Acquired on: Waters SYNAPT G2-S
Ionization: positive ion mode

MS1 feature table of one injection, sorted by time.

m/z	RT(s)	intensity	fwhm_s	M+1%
180.102	108	6.1e3	4	-
221.129	108	5.4e3	4	-
283.129	108	5.4e3	8	-
178.087	108	4.7e3	4	-
205.097	108	4.1e3	5	-
131.086	108	3.3e3	7	-
320.122	108	3.2e3	3	-
265.154	108	2.9e3	5	-
164.107	108	2.5e3	14	-
162.092	108	2.4e3	5	-
228.124	108	2.1e3	6	-
211.097	108	1.8e3	5	-
121.084	108	6.7e2	11	-
427.135	109	7.3e3	4	-
134.060	109	7.2e3	4	-
192.103	109	5.2e3	4	-
406.207	109	4.5e3	3	-
121.065	109	4.0e3	10	-
198.113	109	3.3e3	7	-
167.106	109	2.9e3	6	-
246.170	109	2.8e3	8	-
238.106	109	2.8e3	11	-
163.112	109	2.7e3	7	-
178.050	109	2.7e3	5	-
145.102	109	2.4e3	11	-
360.201	109	1.7e3	15	-
232.117	109	1.6e3	6	-
153.091	109	1.6e3	14	-
341.122	109	1.3e3	6	-
106.065	109	1.2e3	8	-
320.160	109	7.7e2	15	-
145.065	109	7.0e2	9	-
271.060	110	6.7e3	4	-
158.060	110	5.7e3	3	-
316.212	110	4.9e3	3	-
372.127	110	4.7e3	5	-
240.123	110	4.0e3	4	-
207.066	110	2.9e3	4	-
229.155	110	2.8e3	6	-
327.139	110	2.6e3	4	-
242.139	110	2.4e3	4	-
215.069	110	2.3e3	5	-
132.044	110	2.3e3	5	-
204.102	110	2.0e3	6	-
152.107	110	1.9e3	5	-
282.146	110	1.8e3	5	-
303.138	110	1.1e3	7	-
239.090	110	1.0e3	6	-
133.065	110	8.5e2	36	-
281.101	110	8.0e2	11	-
335.161	110	7.9e2	12	-
222.113	110	6.9e2	10	-
166.123	111	7.8e3	4	-
227.139	111	7.2e3	5	-
195.101	111	6.6e3	3	-
387.162	111	5.1e3	3	-
168.102	111	2.5e3	3	-
135.081	111	1.8e3	14	-
236.128	111	1.3e3	11	-
225.148	111	8.1e2	12	-
209.129	112	8.7e3	7	-
276.126	112	8.3e3	5	-
160.076	112	7.6e3	7	-
259.100	112	7.6e3	4	-
181.086	112	4.2e3	5	-
330.191	112	4.1e3	4	-
425.154	112	3.4e3	5	-
266.139	112	3.3e3	7	-
223.144	112	2.6e3	5	-
163.076	112	2.4e3	9	-
232.133	112	2.0e3	6	-
188.107	112	1.5e3	7	-
309.180	112	1.4e3	5	-
211.134	112	1.2e3	4	-
115.054	112	9.5e2	11	-
246.113	112	7.6e2	24	-
169.085	112	6.8e2	19	-
166.086	113	7.8e3	5	-
158.096	113	7.1e3	6	11
189.127	113	6.9e3	6	-
311.121	113	6.8e3	5	-
261.091	113	6.2e3	4	-
231.113	113	5.9e3	5	-
123.044	113	4.9e3	5	-
145.029	113	4.8e3	6	-
214.086	113	4.2e3	5	-
243.134	113	4.1e3	6	-
201.124	113	3.7e3	7	-
207.138	113	3.5e3	12	-
168.080	113	3.1e3	9	-
247.129	113	2.7e3	5	-
270.134	113	2.3e3	8	-
229.119	113	1.3e3	8	-
109.101	115	5.9e3	4	-
143.072	115	4.3e3	5	-
331.132	115	3.7e3	4	-
181.097	115	3.5e3	4	-
345.158	115	3.4e3	5	-
151.112	115	3.4e3	5	-
343.137	115	2.7e3	5	-
275.139	115	2.5e3	8	-
191.072	115	2.1e3	7	-
151.075	115	2.0e3	6	-
417.117	116	7.4e3	5	-
161.107	116	6.7e3	5	-
357.151	116	5.2e3	6	-
162.092	116	5.2e3	5	-
128.070	116	4.7e3	3	-
176.107	116	4.5e3	6	-
122.060	116	3.4e3	7	-
148.076	116	3.2e3	12	-
176.071	116	3.1e3	5	-
220.097	116	2.8e3	6	-
247.110	116	2.7e3	7	-
281.139	116	2.6e3	5	-
132.081	116	2.6e3	5	-
215.117	116	2.2e3	6	-
313.129	116	2.2e3	5	-
215.104	116	1.9e3	4	-
346.197	116	1.7e3	4	-
187.111	116	1.1e3	26	-
177.128	116	8.6e2	23	-
463.114	117	5.5e3	4	-
131.086	117	4.2e3	4	-
191.107	117	4.1e3	7	-
550.343	117	3.1e3	3	-
191.144	117	2.6e3	4	-
295.115	117	2.4e3	4	-
305.150	117	2.2e3	7	-
173.133	117	2.1e3	6	-
271.060	117	2.1e3	9	-
286.111	117	2.0e3	4	-
366.118	117	1.1e3	5	-
380.132	117	9.6e2	6	-
227.164	117	7.8e2	4	-
229.106	117	7.7e2	8	-
253.119	118	2.1e3	7	-
241.119	118	1.1e3	6	-
214.144	118	6.1e2	8	-
243.066	118	4.9e2	4	-
179.107	119	5.6e3	4	-
136.076	119	3.6e3	4	-
178.087	119	2.6e3	5	-
122.027	119	2.5e3	9	-
125.096	119	2.3e3	4	-
224.092	119	1.8e3	4	-
159.092	119	1.8e3	9	-
261.085	119	1.8e3	8	-
279.093	119	1.3e3	10	-
287.055	119	1.1e3	4	-
493.280	120	4.5e3	3	-
296.160	120	3.5e3	3	-
243.135	120	3.3e3	3	-
164.038	120	2.6e3	4	-
195.077	120	2.5e3	5	-
132.102	120	2.4e3	3	-
252.160	120	1.0e3	5	-
238.144	120	6.7e2	4	-
180.139	121	9.5e3	5	-
109.101	121	8.9e3	4	-
170.081	121	5.6e3	3	-
123.117	121	4.7e3	6	-
151.112	121	4.6e3	4	-
158.081	121	3.6e3	14	-
196.097	121	3.6e3	7	-
192.066	121	3.5e3	4	-
103.054	121	3.3e3	6	-
252.087	121	3.1e3	4	-
342.191	121	2.7e3	4	-
153.055	121	2.7e3	5	-
278.143	121	2.2e3	6	-
371.131	121	1.8e3	10	-
192.139	121	1.4e3	6	-
427.192	121	1.3e3	7	-
248.128	121	1.1e3	19	-
261.148	121	9.6e2	13	-
149.071	121	7.9e2	6	-
225.149	121	7.8e2	5	-
439.158	121	7.0e2	15	-
653.134	122	3.0e3	3	-
236.091	122	2.6e3	5	-
206.081	122	2.1e3	7	-
283.114	122	1.5e3	4	-
139.076	122	1.2e3	6	-
293.149	122	8.7e2	6	-
229.154	122	5.4e2	8	-
242.139	123	5.7e3	5	-
118.065	123	4.6e3	5	-
237.123	123	4.4e3	5	-
192.102	123	4.0e3	4	-
264.122	123	2.7e3	5	-
137.096	123	2.5e3	6	-
316.127	123	2.3e3	3	-
241.106	123	1.4e3	5	-
268.118	123	1.2e3	4	-
233.118	123	1.1e3	9	-
253.143	123	1.0e3	27	-
360.193	123	1.0e3	6	-
262.108	123	9.2e2	5	-
247.134	123	5.5e2	5	-
209.080	123	5.2e2	10	-
128.062	123	5.2e2	7	-
458.171	124	5.6e3	3	-
251.088	124	4.7e3	3	-
144.045	124	3.3e3	6	-
267.121	124	2.7e3	12	-
210.111	124	1.9e3	7	-
452.154	124	1.7e3	4	-
280.122	124	1.6e3	8	-
410.106	124	1.4e3	8	-
177.091	124	1.4e3	18	-
250.144	124	1.2e3	7	-
267.156	124	8.3e2	9	-
152.107	124	7.6e2	6	-
205.086	124	7.4e2	18	-
302.106	124	6.2e2	4	-
277.142	124	5.9e2	7	-
169.122	124	5.8e2	7	-
194.081	125	6.9e3	3	-
128.050	125	6.1e3	4	-
428.137	125	4.1e3	3	-
123.044	125	2.9e3	4	-
193.086	125	2.5e3	5	-
174.055	125	1.9e3	6	-
266.103	125	1.6e3	6	-
311.160	125	1.6e3	6	-
298.123	125	9.8e2	4	-
617.233	125	7.1e2	7	-
259.098	125	7.0e2	13	-
209.117	126	9.6e3	4	-
243.113	126	9.3e3	5	20
149.096	126	8.2e3	4	-
274.108	126	8.1e3	3	-
191.107	126	6.8e3	4	-
154.123	126	5.1e3	6	-
329.154	126	4.6e3	7	-
249.111	126	4.3e3	5	-
353.084	126	4.3e3	6	-
227.128	126	4.2e3	4	-
265.155	126	4.0e3	4	-
120.081	126	3.4e3	4	-
167.107	126	3.0e3	8	-
135.044	126	2.7e3	4	-
131.086	126	2.5e3	6	-
107.086	126	2.3e3	16	-
288.126	126	2.0e3	6	-
148.112	126	1.6e3	4	-
105.070	126	1.5e3	45	-
194.118	126	9.6e2	7	-
360.188	126	9.2e2	10	-
175.075	126	6.3e2	11	-
182.118	127	8.4e3	6	-
248.090	127	7.6e3	4	-
150.092	127	6.7e3	4	-
219.102	127	4.7e3	4	-
162.092	127	4.5e3	5	-
163.112	127	3.9e3	6	-
197.117	127	3.7e3	4	-
121.101	127	2.5e3	18	-
145.049	127	1.9e3	7	-
237.112	127	1.9e3	5	-
119.086	127	1.9e3	22	-
135.117	127	1.6e3	5	-
122.060	127	1.6e3	9	-
343.137	127	1.5e3	5	-
227.165	127	9.5e2	7	-
403.194	127	9.3e2	5	-
203.106	127	8.5e2	17	-
594.304	127	8.3e2	16	-
347.167	127	6.6e2	6	-
405.129	127	4.1e2	5	-
168.102	128	3.2e3	3	-
209.154	128	2.9e3	8	-
425.178	128	2.6e3	6	-
189.091	128	1.8e3	6	-
477.102	128	1.8e3	5	-
205.097	128	1.4e3	5	-
161.096	128	1.3e3	40	-
431.189	128	6.1e2	10	-
234.149	129	7.4e3	4	-
279.170	129	4.1e3	8	-
211.144	129	3.1e3	4	-
219.138	129	1.7e3	15	-
205.122	129	1.3e3	19	-
341.120	129	9.9e2	9	-
213.112	129	9.6e2	7	-
221.117	129	8.1e2	36	-
441.172	129	8.0e2	6	-
211.108	129	7.3e2	10	-
318.135	129	6.3e2	11	-
240.159	131	8.7e3	5	-
147.044	131	7.2e3	5	-
287.091	131	4.7e3	5	-
423.198	131	4.3e3	4	-
147.080	131	2.0e3	11	-
159.117	131	1.1e3	14	-
123.117	131	8.3e2	6	-
385.185	131	7.0e2	13	-
171.116	131	6.9e2	21	-
283.132	131	5.5e2	10	-
441.150	131	4.7e2	10	-
134.097	132	4.1e3	3	-
291.101	132	2.3e3	7	-
209.129	132	1.8e3	10	-
280.116	132	1.2e3	10	-
221.128	132	9.1e2	5	-
225.148	132	8.5e2	13	-
424.161	132	8.1e2	7	-
227.070	132	6.5e2	5	-
399.163	132	5.7e2	8	-
143.107	132	5.5e2	7	-
198.113	133	9.5e3	5	13
316.212	133	9.5e3	3	-
192.102	133	8.7e3	3	-
279.134	133	7.2e3	3	-
438.238	133	6.8e3	4	-
684.212	133	5.4e3	3	-
165.091	133	5.2e3	5	-
252.122	133	4.4e3	4	-
251.139	133	3.9e3	4	-
238.144	133	3.6e3	5	-
123.081	133	2.6e3	8	-
152.107	133	2.4e3	6	-
170.118	133	2.3e3	9	-
355.173	133	2.3e3	7	-
328.213	133	2.2e3	4	-
155.106	133	1.9e3	8	-
171.101	133	1.3e3	11	-
159.101	133	1.3e3	5	-
229.120	133	1.2e3	3	-
265.105	133	1.0e3	34	-
211.096	133	9.9e2	17	-
287.055	133	7.6e2	9	-
181.050	133	6.4e2	6	-
231.139	133	5.7e2	8	-
352.146	133	5.4e2	7	-
247.095	133	5.3e2	12	-
225.160	134	5.5e3	5	-
593.300	134	4.1e3	17	-
193.122	134	4.0e3	5	-
133.101	134	3.8e3	8	-
160.076	134	2.6e3	5	-
440.189	134	2.4e3	5	-
211.133	134	2.3e3	4	-
344.152	134	2.1e3	3	-
175.112	134	1.9e3	5	-
371.131	134	1.8e3	5	-
315.124	134	1.1e3	4	-
239.164	134	9.2e2	4	-
231.102	134	6.8e2	18	-
203.143	134	4.7e2	14	-
311.181	134	4.1e2	9	-
250.144	135	5.1e3	3	-
176.107	135	3.9e3	5	-
297.167	135	3.8e3	4	-
373.149	135	3.8e3	4	-
223.095	135	3.2e3	4	-
463.255	135	2.4e3	17	34
307.115	135	2.2e3	7	-
207.101	135	1.7e3	13	-
183.102	135	1.4e3	6	-
254.140	135	1.3e3	5	-
221.154	135	1.2e3	5	-
316.121	135	1.2e3	9	-
193.159	135	9.6e2	24	-
417.154	135	9.0e2	7	-
391.145	136	3.7e3	4	-
184.097	136	3.5e3	4	-
197.118	136	2.8e3	5	-
414.248	136	2.7e3	5	-
164.038	136	2.2e3	4	-
118.065	136	2.2e3	5	-
153.090	136	1.9e3	5	-
122.028	136	1.7e3	4	-
385.076	136	1.4e3	3	-
189.113	136	1.3e3	7	-
148.040	136	1.3e3	11	-
301.122	136	1.0e3	5	-
270.170	136	9.3e2	4	-
237.123	136	7.7e2	18	-
281.136	136	6.5e2	22	-
351.138	137	9.7e3	4	17
121.029	137	9.0e3	3	-
266.139	137	7.5e3	4	-
357.152	137	3.1e3	6	-
306.131	137	3.0e3	4	-
215.084	137	3.0e3	4	-
274.107	137	2.8e3	4	-
265.154	137	1.7e3	4	-
253.119	137	1.6e3	8	-
165.127	137	1.6e3	8	-
349.122	137	1.3e3	4	-
283.165	137	1.0e3	7	-
311.162	137	9.2e2	8	-
258.134	137	8.2e2	4	-
373.126	137	6.9e2	9	-
463.085	137	5.9e2	11	-
310.132	137	4.3e2	9	-
327.202	138	7.9e3	3	-
239.126	138	5.4e3	4	24
